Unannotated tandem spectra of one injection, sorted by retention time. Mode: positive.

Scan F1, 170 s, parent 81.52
| 80.0578 | 5 |;
| 81.0176 | 100 |;
| 81.0454 | 6 |;
| 81.0704 | 90 |

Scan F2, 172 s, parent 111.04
| 87.0046 | 14 |;
| 88.0048 | 100 |;
| 93.0704 | 13 |;
| 97.0101 | 38 |

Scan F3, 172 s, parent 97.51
| 86.0071 | 100 |;
| 88.9528 | 5 |;
| 90.9483 | 13 |;
| 95.0125 | 5 |

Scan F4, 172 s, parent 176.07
| 130.0652 | 44 |;
| 148.0754 | 6 |;
| 158.0599 | 25 |;
| 176.0705 | 100 |

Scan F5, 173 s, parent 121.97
| 80.9456 | 93 |;
| 98.9560 | 22 |;
| 116.9664 | 100 |

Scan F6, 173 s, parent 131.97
| 80.9933 | 4 |;
| 86.0969 | 88 |;
| 88.0047 | 35 |;
| 89.0025 | 11 |;
| 90.9037 | 100 |;
| 90.9482 | 14 |;
| 97.0098 | 10 |;
| 99.0037 | 23 |;
| 113.9637 | 47 |;
| 115.9641 | 7 |;
| 121.9663 | 26 |;
| 122.0194 | 70 |

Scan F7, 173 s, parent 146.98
| 84.9603 | 13 |;
| 105.9541 | 16 |;
| 119.0687 | 18 |;
| 123.9645 | 100 |;
| 124.0149 | 9 |

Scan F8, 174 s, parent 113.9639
| 90.9482 | 100 |;
| 96.0811 | 4 |;
| 108.9585 | 6 |;
| 113.9639 | 76 |

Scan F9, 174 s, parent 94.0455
| 80.0348 | 26 |;
| 80.9459 | 4 |;
| 82.0144 | 100 |;
| 94.0416 | 4 |

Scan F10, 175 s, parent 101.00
| 83.0497 | 100 |;
| 89.0024 | 64 |;
| 98.0079 | 23 |;
| 99.0062 | 5 |

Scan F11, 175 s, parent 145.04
| 103.9559 | 14 |;
| 121.9663 | 100 |;
| 122.0194 | 47 |

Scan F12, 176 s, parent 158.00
| 97.0079 | 28 |;
| 102.0915 | 8 |;
| 106.9922 | 100 |;
| 111.9683 | 5 |;
| 125.0027 | 95 |;
| 130.0652 | 9 |;
| 158.0025 | 7 |

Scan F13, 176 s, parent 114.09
| 90.9482 | 100 |;
| 108.9585 | 6 |;
| 114.0916 | 76 |

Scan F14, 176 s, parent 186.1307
| 93.0371 | 24 |;
| 95.0164 | 9 |;
| 107.0525 | 8 |;
| 121.0679 | 6 |;
| 127.0939 | 8 |;
| 145.1044 | 27 |;
| 162.9072 | 10 |;
| 163.1148 | 100 |

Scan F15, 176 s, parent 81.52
| 81.0176 | 96 |;
| 81.0452 | 6 |;
| 81.0704 | 100 |

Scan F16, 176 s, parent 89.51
| 87.0045 | 100 |

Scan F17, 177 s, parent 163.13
| 80.9456 | 19 |;
| 98.9559 | 5 |;
| 116.9664 | 15 |;
| 139.9821 | 100 |

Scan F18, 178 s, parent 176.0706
| 120.0809 | 3 |;
| 130.0652 | 62 |;
| 148.0762 | 5 |;
| 158.0599 | 28 |;
| 176.0705 | 100 |

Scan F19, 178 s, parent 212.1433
| 91.0547 | 100 |;
| 120.0806 | 16 |;
| 181.1009 | 14 |;
| 212.1438 | 55 |

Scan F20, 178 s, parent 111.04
| 87.0051 | 8 |;
| 88.0048 | 100 |;
| 93.0704 | 10 |;
| 97.0099 | 36 |

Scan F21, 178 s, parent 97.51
| 86.0070 | 100 |;
| 88.9529 | 12 |;
| 90.9482 | 6 |

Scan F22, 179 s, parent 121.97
| 80.9456 | 100 |;
| 98.9560 | 23 |;
| 116.9664 | 99 |

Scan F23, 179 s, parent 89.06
| 86.0073 | 4 |;
| 87.0046 | 100 |

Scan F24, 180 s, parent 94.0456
| 80.0349 | 27 |;
| 80.9456 | 8 |;
| 82.0143 | 100 |;
| 91.0018 | 5 |;
| 91.9997 | 5 |;
| 94.0418 | 5 |

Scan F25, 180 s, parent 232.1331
| 130.0651 | 100 |;
| 158.0600 | 38 |;
| 174.1279 | 5 |;
| 186.0915 | 5 |;
| 232.1334 | 52 |

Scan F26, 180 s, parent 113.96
| 90.9482 | 100 |;
| 96.0812 | 5 |;
| 108.9585 | 5 |;
| 113.9639 | 67 |

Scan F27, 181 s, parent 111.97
| 88.9528 | 22 |;
| 89.0024 | 100 |;
| 98.0078 | 29 |;
| 111.9685 | 15 |

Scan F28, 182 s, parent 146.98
| 84.9602 | 11 |;
| 105.9541 | 12 |;
| 123.9645 | 100 |;
| 124.0151 | 12 |

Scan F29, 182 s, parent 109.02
| 81.0705 | 30 |;
| 86.0071 | 100 |

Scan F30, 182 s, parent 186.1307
| 84.0450 | 5 |;
| 89.0423 | 5 |;
| 93.0370 | 23 |;
| 95.0163 | 12 |;
| 107.0528 | 9 |;
| 127.0939 | 13 |;
| 145.1043 | 32 |;
| 162.9072 | 10 |;
| 163.1148 | 100 |

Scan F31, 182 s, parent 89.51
| 87.0046 | 100 |

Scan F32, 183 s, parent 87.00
| 84.0739 | 56 |;
| 85.0073 | 100 |

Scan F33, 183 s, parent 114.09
| 90.9482 | 100 |;
| 91.0018 | 4 |;
| 108.9586 | 6 |;
| 114.0916 | 87 |

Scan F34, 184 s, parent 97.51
| 86.0070 | 100 |;
| 88.9526 | 9 |;
| 90.9482 | 16 |

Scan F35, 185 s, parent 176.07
| 130.0652 | 42 |;
| 148.0757 | 4 |;
| 158.0600 | 28 |;
| 176.0705 | 100 |

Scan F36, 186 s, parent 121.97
| 80.9456 | 99 |;
| 98.9560 | 23 |;
| 116.9664 | 100 |

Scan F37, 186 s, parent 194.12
| 82.9338 | 6 |;
| 135.0440 | 36 |;
| 141.9704 | 32 |;
| 142.9788 | 5 |;
| 152.9623 | 2 |;
| 156.9575 | 2 |;
| 170.9729 | 42 |;
| 194.1176 | 100 |

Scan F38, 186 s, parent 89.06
| 86.0072 | 5 |;
| 87.0046 | 100 |

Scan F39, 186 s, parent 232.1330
| 130.0652 | 100 |;
| 158.0600 | 38 |;
| 232.1331 | 52 |

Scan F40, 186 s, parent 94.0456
| 80.0350 | 36 |;
| 80.9455 | 18 |;
| 82.0143 | 100 |;
| 83.0150 | 5 |

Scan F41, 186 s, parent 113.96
| 90.9482 | 100 |;
| 96.0811 | 4 |;
| 108.9588 | 7 |;
| 113.9639 | 68 |

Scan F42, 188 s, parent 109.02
| 81.0704 | 37 |;
| 86.0071 | 100 |

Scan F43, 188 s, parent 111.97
| 83.0861 | 4 |;
| 88.9528 | 29 |;
| 89.0024 | 100 |;
| 98.0076 | 41 |;
| 102.0222 | 5 |;
| 111.9685 | 24 |

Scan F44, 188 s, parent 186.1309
| 93.0370 | 25 |;
| 95.0163 | 11 |;
| 107.0527 | 10 |;
| 127.0938 | 14 |;
| 145.1043 | 34 |;
| 162.9070 | 8 |;
| 163.1148 | 100 |;
| 181.1258 | 5 |

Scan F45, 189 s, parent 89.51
| 87.0045 | 100 |

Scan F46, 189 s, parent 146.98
| 84.9603 | 10 |;
| 105.9541 | 14 |;
| 123.9645 | 100 |;
| 124.0148 | 10 |

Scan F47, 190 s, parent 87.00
| 85.0075 | 100 |

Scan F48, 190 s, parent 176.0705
| 130.0651 | 44 |;
| 148.0755 | 6 |;
| 158.0599 | 30 |;
| 176.0705 | 100 |

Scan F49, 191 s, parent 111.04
| 87.0046 | 15 |;
| 88.0047 | 100 |;
| 91.0546 | 6 |;
| 93.0702 | 4 |;
| 97.0100 | 37 |

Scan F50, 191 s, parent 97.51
| 86.0070 | 100 |;
| 88.9528 | 5 |;
| 90.9482 | 13 |

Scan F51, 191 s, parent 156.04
| 86.0968 | 19 |;
| 97.0487 | 2 |;
| 111.9845 | 4 |;
| 112.0523 | 2 |;
| 113.1147 | 2 |;
| 113.9643 | 7 |;
| 114.9647 | 4 |;
| 130.0630 | 5 |;
| 132.9588 | 14 |;
| 132.9783 | 3 |;
| 136.0664 | 2 |;
| 150.9685 | 9 |;
| 156.0420 | 100 |

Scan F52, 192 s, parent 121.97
| 80.9456 | 96 |;
| 98.9559 | 22 |;
| 116.9663 | 100 |

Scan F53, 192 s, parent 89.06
| 87.0045 | 100 |

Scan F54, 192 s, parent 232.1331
| 130.0652 | 100 |;
| 158.0600 | 37 |;
| 232.1331 | 51 |

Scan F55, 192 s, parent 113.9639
| 90.9482 | 100 |;
| 91.0014 | 6 |;
| 96.0813 | 4 |;
| 108.9584 | 5 |;
| 113.9639 | 73 |

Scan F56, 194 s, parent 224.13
| 137.9639 | 32 |;
| 142.9666 | 5 |;
| 150.0269 | 5 |;
| 153.9588 | 38 |;
| 155.9747 | 100 |;
| 156.9828 | 56 |;
| 159.9454 | 17 |;
| 174.9933 | 7 |;
| 177.9565 | 61 |;
| 182.9625 | 6 |;
| 196.1521 | 6 |;
| 200.9723 | 74 |;
| 218.9299 | 5 |;
| 224.1260 | 58 |

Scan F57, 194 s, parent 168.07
| 80.9457 | 13 |;
| 84.9601 | 20 |;
| 98.9558 | 5 |;
| 116.9664 | 100 |;
| 122.0603 | 7 |;
| 126.0549 | 6 |;
| 139.9821 | 83 |;
| 142.9814 | 5 |;
| 144.9610 | 34 |;
| 144.9970 | 11 |;
| 149.9662 | 4 |;
| 150.0549 | 41 |;
| 154.9693 | 22 |

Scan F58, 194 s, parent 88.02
| 85.0076 | 19 |;
| 86.0071 | 100 |;
| 88.0221 | 52 |

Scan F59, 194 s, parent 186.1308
| 93.0372 | 23 |;
| 95.0165 | 10 |;
| 107.0526 | 9 |;
| 127.0938 | 12 |;
| 145.1042 | 25 |;
| 162.9075 | 5 |;
| 163.1148 | 100 |;
| 181.1252 | 4 |

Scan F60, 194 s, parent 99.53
| 80.9456 | 6 |;
| 81.0704 | 24 |;
| 87.0047 | 11 |;
| 88.0048 | 100 |;
| 97.0100 | 32 |

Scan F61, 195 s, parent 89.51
| 87.0046 | 100 |

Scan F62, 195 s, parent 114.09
| 90.9482 | 86 |;
| 96.0812 | 4 |;
| 108.9585 | 6 |;
| 114.0916 | 100 |

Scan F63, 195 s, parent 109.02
| 81.0705 | 26 |;
| 86.0071 | 100 |

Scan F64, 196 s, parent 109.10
| 81.0705 | 35 |;
| 86.0070 | 100 |;
| 107.0859 | 4 |;
| 109.1015 | 88 |

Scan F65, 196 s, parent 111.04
| 87.0044 | 15 |;
| 88.0047 | 100 |;
| 97.0099 | 46 |

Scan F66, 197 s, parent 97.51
| 86.0069 | 100 |;
| 88.9529 | 5 |;
| 90.9481 | 10 |

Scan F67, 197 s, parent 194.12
| 82.9338 | 6 |;
| 116.9663 | 6 |;
| 135.0441 | 33 |;
| 141.9704 | 31 |;
| 142.9791 | 4 |;
| 148.1119 | 2 |;
| 152.9624 | 2 |;
| 156.9572 | 2 |;
| 170.9730 | 41 |;
| 188.9255 | 2 |;
| 194.1175 | 100 |

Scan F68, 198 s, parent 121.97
| 80.9456 | 94 |;
| 98.9560 | 24 |;
| 116.9664 | 100 |;
| 121.9663 | 7 |

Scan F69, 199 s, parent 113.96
| 90.9482 | 100 |;
| 91.0013 | 7 |;
| 108.9584 | 5 |;
| 113.9639 | 64 |

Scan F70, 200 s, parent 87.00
| 80.9454 | 57 |;
| 85.0073 | 100 |

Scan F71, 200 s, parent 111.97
| 83.0862 | 5 |;
| 88.9529 | 44 |;
| 89.0025 | 100 |;
| 98.0076 | 35 |;
| 107.0010 | 6 |;
| 111.9687 | 27 |

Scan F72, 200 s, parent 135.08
| 93.0703 | 37 |;
| 95.0496 | 33 |;
| 107.0494 | 100 |;
| 107.0859 | 81 |;
| 117.0705 | 5 |;
| 135.0805 | 91 |

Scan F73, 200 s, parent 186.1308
| 93.0371 | 23 |;
| 95.0164 | 11 |;
| 107.0526 | 10 |;
| 121.0682 | 5 |;
| 127.0939 | 10 |;
| 145.1043 | 30 |;
| 163.1148 | 100 |;
| 181.1255 | 4 |

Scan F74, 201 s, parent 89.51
| 87.0046 | 100 |

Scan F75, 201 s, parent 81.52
| 81.0176 | 100 |;
| 81.0705 | 78 |

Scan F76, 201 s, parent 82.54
| 80.0350 | 100 |

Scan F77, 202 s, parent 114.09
| 90.9482 | 100 |;
| 108.9585 | 7 |;
| 114.0916 | 89 |

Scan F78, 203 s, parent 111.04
| 83.0498 | 5 |;
| 87.0046 | 19 |;
| 88.0047 | 100 |;
| 93.0703 | 7 |;
| 97.0100 | 41 |

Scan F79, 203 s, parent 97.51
| 86.0070 | 100 |;
| 88.9531 | 6 |;
| 90.9483 | 15 |

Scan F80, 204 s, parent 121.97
| 80.9456 | 95 |;
| 98.9560 | 22 |;
| 116.9663 | 100 |

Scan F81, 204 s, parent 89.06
| 86.0072 | 5 |;
| 87.0045 | 100 |

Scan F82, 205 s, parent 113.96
| 90.9482 | 100 |;
| 91.0014 | 6 |;
| 96.0812 | 4 |;
| 108.9587 | 8 |;
| 113.9639 | 72 |

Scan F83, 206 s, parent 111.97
| 88.9528 | 36 |;
| 89.0024 | 100 |;
| 98.0077 | 29 |;
| 107.0010 | 5 |;
| 111.9685 | 24 |

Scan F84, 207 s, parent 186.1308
| 93.0371 | 23 |;
| 95.0163 | 11 |;
| 107.0525 | 9 |;
| 121.0680 | 4 |;
| 127.0939 | 10 |;
| 145.1042 | 34 |;
| 163.1148 | 100 |

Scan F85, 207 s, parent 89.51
| 87.0045 | 100 |

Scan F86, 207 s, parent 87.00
| 85.0073 | 100 |

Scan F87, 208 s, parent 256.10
| 165.0692 | 4 |;
| 182.0964 | 65 |;
| 210.0913 | 41 |;
| 228.1018 | 100 |

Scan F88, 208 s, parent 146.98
| 84.9602 | 6 |;
| 105.9540 | 13 |;
| 123.9645 | 100 |;
| 124.0149 | 11 |

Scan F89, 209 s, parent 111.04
| 87.0046 | 18 |;
| 88.0048 | 100 |;
| 93.0704 | 7 |;
| 97.0099 | 41 |

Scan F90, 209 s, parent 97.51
| 86.0070 | 100 |;
| 88.9527 | 13 |;
| 90.9482 | 8 |

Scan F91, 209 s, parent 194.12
| 82.9338 | 5 |;
| 135.0440 | 31 |;
| 141.9704 | 25 |;
| 142.9780 | 2 |;
| 152.9628 | 2 |;
| 156.9573 | 4 |;
| 170.9729 | 34 |;
| 188.9243 | 2 |;
| 194.1175 | 100 |

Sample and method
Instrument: Q Exactive
Preparation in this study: Grown on ISP2 agar 6 days; extracted with butanol or methanol; Q Exactive LC-MS/MS.
Strain: J1074
Medium: ISP2 agar
Run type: medium control
Time: 6 days
Title: Streptomyces albus J1074
